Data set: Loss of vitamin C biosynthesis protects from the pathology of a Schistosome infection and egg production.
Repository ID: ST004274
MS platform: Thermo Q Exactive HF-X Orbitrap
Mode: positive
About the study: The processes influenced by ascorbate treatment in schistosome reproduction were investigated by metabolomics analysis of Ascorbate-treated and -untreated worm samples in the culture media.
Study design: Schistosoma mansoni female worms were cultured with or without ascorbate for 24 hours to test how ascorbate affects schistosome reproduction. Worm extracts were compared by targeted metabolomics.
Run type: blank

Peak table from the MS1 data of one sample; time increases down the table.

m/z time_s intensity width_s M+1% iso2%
610.182 112 1.1e5 14 - -
202.969 112 1.0e5 10 - -
130.049 112 8.4e4 21 - -
115.094 112 7.5e4 8 - -
165.066 112 5.1e4 15 - -
208.990 112 5.0e4 22 - -
212.083 113 1.5e5 19 - -
212.038 113 1.0e5 27 - -
611.182 113 7.1e4 13 - -
110.071 113 5.5e4 10 - -
126.091 113 5.4e4 10 - -
114.066 114 4.6e5 68 - -
189.123 114 4.4e5 15 - -
181.025 114 1.7e5 29 - -
234.056 114 1.1e5 9 - -
443.147 114 6.5e4 16 - -
318.165 114 6.5e4 10 - -
309.164 114 5.4e4 13 - -
452.320 114 4.8e4 11 - -
265.139 115 5.2e5 32 - -
421.165 115 1.3e5 10 - -
114.073 115 9.7e4 12 - -
175.107 115 9.6e4 38 - -
82.052 115 7.0e4 56 - -
209.092 115 5.4e4 12 - -
782.567 115 4.9e4 23 - -
239.105 116 9.8e5 19 - -
122.081 116 7.1e5 31 - -
219.133 116 5.3e5 15 - -
388.253 116 2.2e5 19 - -
160.133 116 2.1e5 23 - -
233.149 116 2.0e5 13 - -
251.150 116 1.9e5 21 - -
260.160 116 1.9e5 11 - -
128.107 116 1.9e5 15 - -
245.112 116 1.9e5 25 - -
304.284 116 1.8e5 19 - -
127.123 116 1.7e5 16 - -
419.150 116 1.4e5 11 - -
163.122 116 1.2e5 18 - -
207.017 116 1.2e5 16 - -
80.948 116 1.1e5 18 - -
156.933 116 1.0e5 13 - -
115.086 116 1.0e5 14 - -
342.336 116 9.6e4 22 - -
168.068 116 9.3e4 42 - -
143.117 116 7.6e4 38 - -
209.103 116 7.6e4 14 - -
494.564 116 7.0e4 8 - -
431.085 116 6.4e4 28 - -
142.122 116 6.1e4 15 - -
170.096 116 6.1e4 8 - -
352.009 116 6.1e4 9 - -
106.065 116 5.2e4 9 - -
130.159 117 1.1e6 29 10 -
132.101 117 5.4e5 30 - -
152.948 117 3.5e5 38 - -
205.118 117 2.6e5 15 - -
423.181 117 1.9e5 18 - -
118.065 117 1.8e5 16 - -
246.144 117 1.7e5 10 - -
124.039 117 1.6e5 18 - -
140.106 117 1.6e5 22 - -
179.063 117 1.3e5 5 - -
441.132 117 1.0e5 11 - -
457.275 117 8.0e4 15 - -
154.086 117 7.5e4 16 - -
72.081 117 7.4e4 9 - -
387.191 117 7.4e4 11 - -
227.105 117 7.0e4 13 - -
201.086 117 6.9e4 28 - -
146.947 117 6.6e4 27 - -
98.984 117 5.7e4 11 - -
77.866 117 4.9e4 10 - -
104.992 119 5.5e5 6 - -
212.101 119 2.2e5 16 - -
166.047 119 1.7e5 28 - -
522.354 119 1.7e5 14 33 -
146.117 119 1.5e5 11 - -
432.279 119 1.5e5 11 - -
476.305 119 1.3e5 25 - -
212.037 119 1.0e5 24 - -
211.078 119 9.4e4 16 - -
213.093 119 7.0e4 19 - -
209.012 119 5.6e4 6 - -
186.148 119 5.5e4 8 - -
245.135 120 3.2e5 15 - -
211.136 120 2.8e5 34 - -
136.061 120 1.6e5 14 - -
217.104 120 1.3e5 10 - -
184.169 120 1.3e5 10 - -
129.102 120 9.3e4 24 - -
194.084 120 8.4e4 29 - -
212.087 120 7.5e4 18 - -
332.315 120 7.3e4 28 - -
341.046 120 7.3e4 32 - -
144.138 120 7.0e4 23 - -
123.116 120 7.0e4 8 - -
208.154 120 6.8e4 26 - -
272.257 120 6.7e4 31 - -
77.821 120 6.5e4 25 - -
245.081 120 5.8e4 17 - -
220.137 120 5.6e4 17 - -
394.351 120 5.4e4 11 - -
210.085 121 2.9e5 19 - -
158.153 121 1.7e5 44 - -
212.149 121 6.3e4 15 - -
166.126 122 1.4e5 28 - -
261.130 122 7.8e4 17 - -
229.140 122 7.2e4 6 - -
100.112 123 2.3e5 15 - -
274.273 123 1.2e5 32 - -
240.109 123 7.9e4 17 - -
349.993 123 6.5e4 32 - -
120.080 123 6.4e4 26 - -
482.404 123 6.2e4 13 - -
371.227 123 4.9e4 10 - -
520.330 124 1.1e5 26 - -
188.091 124 8.5e4 29 - -
147.013 124 6.3e4 18 - -
244.190 124 5.6e4 9 - -
145.014 125 1.1e5 21 - -
300.471 125 6.5e4 30 - -
786.598 125 5.4e4 6 - -
387.192 128 5.2e4 10 - -
415.041 128 5.0e4 13 - -
108.057 129 1.3e5 14 - -
327.200 129 9.6e4 17 - -
372.751 129 7.3e4 32 - -
526.429 129 7.0e4 40 - -
228.232 129 6.8e4 31 - -
604.351 129 5.3e4 10 - -
214.099 130 8.6e4 47 - -
186.995 130 6.9e4 8 - -
221.084 130 6.4e4 11 - -
218.943 130 6.3e4 11 - -
167.154 131 1.9e5 25 - -
190.050 131 9.7e4 22 - -
202.969 131 8.4e4 13 - -
119.085 131 8.3e4 13 - -
120.065 131 6.8e4 11 - -
139.123 131 5.9e4 11 - -
523.301 131 4.9e4 11 - -
178.122 132 1.4e6 25 - -
103.955 132 2.9e5 21 - -
166.090 132 1.9e5 7 - -
108.057 132 1.6e5 13 - -
87.055 132 1.3e5 6 - -
130.122 132 8.0e4 10 - -
107.966 132 5.8e4 8 - -
213.094 132 5.5e4 11 - -
114.893 132 5.2e4 18 - -
118.110 132 5.0e4 19 - -
166.090 133 1.5e5 23 - -
151.096 135 2.8e5 21 - -
212.089 135 1.2e5 14 - -
370.294 135 8.4e4 50 - -
562.342 135 6.7e4 10 - -
105.070 135 6.2e4 26 - -
229.140 135 5.9e4 13 - -
195.076 135 5.1e4 11 - -
192.159 136 1.7e5 7 - -
88.112 136 1.1e5 17 - -
203.138 136 7.1e4 7 - -
154.086 136 7.1e4 21 - -
144.101 136 6.1e4 39 - -
85.076 136 5.8e4 14 - -
206.102 136 5.3e4 17 - -
114.073 136 5.0e4 10 - -
168.122 137 1.4e5 33 - -
206.024 137 1.1e5 29 - -
415.041 137 7.7e4 13 - -
257.146 137 5.6e4 5 - -
135.116 137 5.4e4 10 - -
84.911 138 5.3e4 16 - -
203.995 139 1.4e5 26 - -
146.983 139 1.1e5 25 - -
570.455 139 8.2e4 14 - -
347.996 139 7.5e4 19 - -
182.081 139 5.0e4 16 - -
212.089 140 1.4e5 11 - -
415.210 140 1.1e5 38 - -
360.976 140 9.4e4 33 - -
108.080 140 8.5e4 28 - -
403.975 140 5.5e4 8 - -
173.078 141 1.8e5 18 - -
192.138 143 1.3e5 47 - -
212.038 143 5.7e4 22 - -
139.058 143 5.4e4 14 - -
305.157 143 5.3e4 9 - -
166.097 144 2.9e5 22 - -
186.054 144 9.6e4 41 - -
690.425 144 9.2e4 13 - -
584.856 144 9.1e4 9 - -
261.122 144 8.2e4 3 - -
634.450 144 7.4e4 26 - -
420.330 144 5.8e4 33 - -
584.354 144 5.6e4 21 - -
188.092 144 5.3e4 15 - -
372.099 144 5.2e4 21 - -
559.350 144 4.8e4 14 - -
760.582 145 1.4e5 50 - -
646.399 145 1.3e5 21 - -
350.011 145 9.5e4 33 - -
602.372 145 9.4e4 25 53 -
358.215 145 9.3e4 19 - -
168.068 145 7.2e4 9 - -
562.843 145 6.8e4 21 - -
78.955 145 5.1e4 7 - -
166.092 145 4.9e4 5 - -
146.977 146 8.6e4 23 - -
212.104 146 6.0e4 10 - -
531.406 146 4.9e4 15 - -
165.113 148 2.9e5 40 - -
558.346 148 1.2e5 18 - -
118.065 148 1.1e5 8 - -
123.941 148 8.4e4 7 - -
332.811 148 7.5e4 18 - -
213.094 148 6.6e4 15 - -
394.351 148 6.3e4 16 - -
300.470 148 5.8e4 28 - -
759.570 148 5.4e4 18 - -
85.076 148 4.9e4 5 - -
514.320 150 8.9e4 14 - -
79.990 151 1.5e6 7 - -
155.154 151 3.3e5 15 - -
360.977 151 1.0e5 15 - -
547.402 151 5.2e4 21 - -
98.919 151 5.1e4 14 - -
245.135 152 2.9e5 5 - -
103.956 153 3.0e5 11 - -
122.096 153 1.4e5 62 - -
194.153 153 1.3e5 37 - -
105.954 153 1.0e5 10 - -
136.112 153 7.8e4 19 - -
114.073 153 6.8e4 14 - -
354.284 154 2.0e5 48 - -
259.917 154 1.4e5 10 - -
458.346 154 1.4e5 24 - -
261.915 154 1.1e5 6 - -
87.100 154 8.7e4 23 - -
212.011 154 8.6e4 24 - -
257.148 154 7.7e4 14 - -
405.973 154 6.9e4 13 - -
419.275 154 5.9e4 21 - -
144.968 154 5.6e4 13 - -
336.192 154 4.8e4 21 - -
145.985 155 1.0e6 19 - -
140.068 155 5.0e5 33 - -
593.639 155 2.9e5 14 - -
313.026 155 2.7e5 8 - -
144.985 155 2.7e5 9 - -
145.015 155 2.4e5 13 - -
417.773 155 2.1e5 11 - -
144.950 155 1.8e5 9 - -
101.071 155 1.7e5 7 - -
210.085 155 1.4e5 22 - -
154.946 155 1.4e5 8 - -
73.076 155 1.3e5 10 - -
112.895 155 1.2e5 25 - -
144.987 155 1.1e5 13 - -
283.819 155 9.3e4 8 - -
597.636 155 9.0e4 7 - -
589.643 155 8.5e4 16 - -
628.379 155 8.4e4 13 - -
438.377 155 7.9e4 25 - -
457.275 155 7.5e4 19 - -
144.995 155 6.7e4 11 - -
403.958 155 6.4e4 13 - -
211.078 155 5.9e4 19 - -
701.407 155 5.7e4 9 - -
769.507 155 5.1e4 7 - -
413.777 156 1.3e6 11 6 63
322.846 156 1.3e6 14 5 -
230.139 156 1.3e6 32 - -
411.778 156 6.7e5 13 8 -
502.709 156 6.5e5 14 12 94
237.910 156 6.1e5 13 - -
144.985 156 4.2e5 9 - -
103.956 156 4.0e5 3 - -
500.711 156 3.3e5 16 - -
166.097 156 3.0e5 15 - -
591.641 156 2.8e5 13 - -
315.042 156 2.7e5 19 - -
144.950 156 2.7e5 27 - -
595.637 156 2.6e5 9 - -
105.954 156 2.5e5 6 - -
145.014 156 2.1e5 17 - -
682.573 156 1.9e5 10 - -
123.079 156 1.8e5 5 - -
145.979 156 1.6e5 8 - -
210.085 156 1.6e5 11 - -
194.886 156 1.5e5 13 - -
358.979 156 1.4e5 8 - -
680.573 156 1.4e5 10 - -
273.188 156 1.4e5 17 - -
684.570 156 1.4e5 11 - -
192.888 156 1.3e5 10 - -
84.055 156 1.3e5 5 - -
199.107 156 1.3e5 9 - -
144.992 156 1.2e5 9 - -
773.503 156 1.2e5 6 - -
771.504 156 1.2e5 6 - -
315.025 156 1.2e5 21 - -
241.880 156 1.1e5 14 - -
259.852 156 1.1e5 9 - -
257.854 156 1.0e5 7 - -
243.879 156 1.0e5 10 - -
328.841 156 1.0e5 9 - -
347.334 156 8.8e4 9 - -
144.971 156 8.2e4 7 - -
686.568 156 7.4e4 8 - -
401.959 156 7.3e4 11 - -
170.920 156 7.3e4 17 - -
508.704 156 6.8e4 8 - -
144.972 156 6.2e4 25 - -
678.576 156 5.8e4 14 - -
523.302 156 5.7e4 22 - -
383.216 156 5.7e4 7 - -
611.353 156 5.6e4 5 - -
129.102 156 5.5e4 18 - -
359.813 156 5.3e4 9 - -
153.077 156 5.2e4 11 - -
124.061 156 4.9e4 15 - -
127.123 158 2.4e5 7 - -
506.706 158 2.4e5 14 - -
87.055 158 1.7e5 6 - -
546.398 158 1.6e5 45 - -
168.922 158 1.5e5 14 - -
317.040 158 1.5e5 13 - -
606.366 158 7.5e4 32 - -
550.627 158 6.9e4 17 - -
281.820 158 6.5e4 10 - -
468.388 158 5.3e4 17 - -
258.278 159 1.3e5 17 - -
139.123 159 8.5e4 14 - -
650.392 159 8.4e4 19 55 -
176.091 159 7.6e4 10 - -
348.785 159 7.2e4 7 - -
153.063 159 6.3e4 7 - -
221.084 159 5.6e4 9 - -
272.185 160 9.9e5 10 - -
242.283 160 9.7e5 13 - -
230.247 160 6.1e5 10 15 -
227.175 160 3.6e5 8 - -
302.268 160 3.0e5 18 - -
300.289 160 2.8e5 11 - -
131.081 160 1.0e5 11 - -
189.113 160 9.7e4 18 - -
208.154 161 3.5e5 8 - -
307.110 161 2.0e5 5 - -
287.122 161 1.8e5 7 - -
114.037 162 1.0e6 6 - -
438.502 162 6.7e5 7 20 -
252.143 162 5.8e5 7 - -
466.533 162 5.7e5 10 31 -
352.131 162 4.4e5 7 - -
494.564 162 3.9e5 11 52 -
282.278 162 3.7e5 9 17 -
553.187 162 2.6e5 7 - -
586.290 162 2.5e5 5 - -
701.558 162 2.4e5 10 58 -
522.596 162 2.3e5 14 36 -
731.604 162 2.3e5 6 43 -
729.589 162 1.6e5 6 - -
689.557 162 1.5e5 8 - -
552.400 162 1.3e5 6 - -
480.512 162 1.3e5 10 - -
189.069 162 1.0e5 6 - -
77.822 162 9.1e4 14 - -
360.361 163 1.5e6 7 - -
510.354 163 1.4e6 5 25 -
326.377 163 1.4e6 5 15 -
125.071 163 1.4e6 5 - -
244.190 163 1.3e6 5 - -
508.375 163 1.2e6 5 27 -
184.073 163 1.2e6 5 - -
568.337 163 9.8e5 5 19 -
480.343 163 9.0e5 5 32 -
373.061 163 8.5e5 7 - -
169.133 163 8.2e5 5 - -
482.359 163 8.0e5 5 - -
97.039 163 7.9e5 6 - -
534.294 163 7.7e5 7 - -
245.095 163 7.4e5 7 - -
343.295 163 7.3e5 5 - -
245.185 163 7.3e5 5 - -
468.307 163 7.1e5 5 24 -
333.334 163 7.0e5 7 - -
562.325 163 6.7e5 6 - -
272.294 163 6.7e5 5 - -
572.370 163 6.4e5 6 - -
240.231 163 6.2e5 5 - -
550.385 163 5.8e5 6 - -
508.339 163 5.5e5 5 35 -
136.050 163 5.3e5 3 - -
548.370 163 5.2e5 6 - -
298.346 163 5.2e5 6 - -
262.200 163 5.1e5 6 - -
560.310 163 4.7e5 7 - -
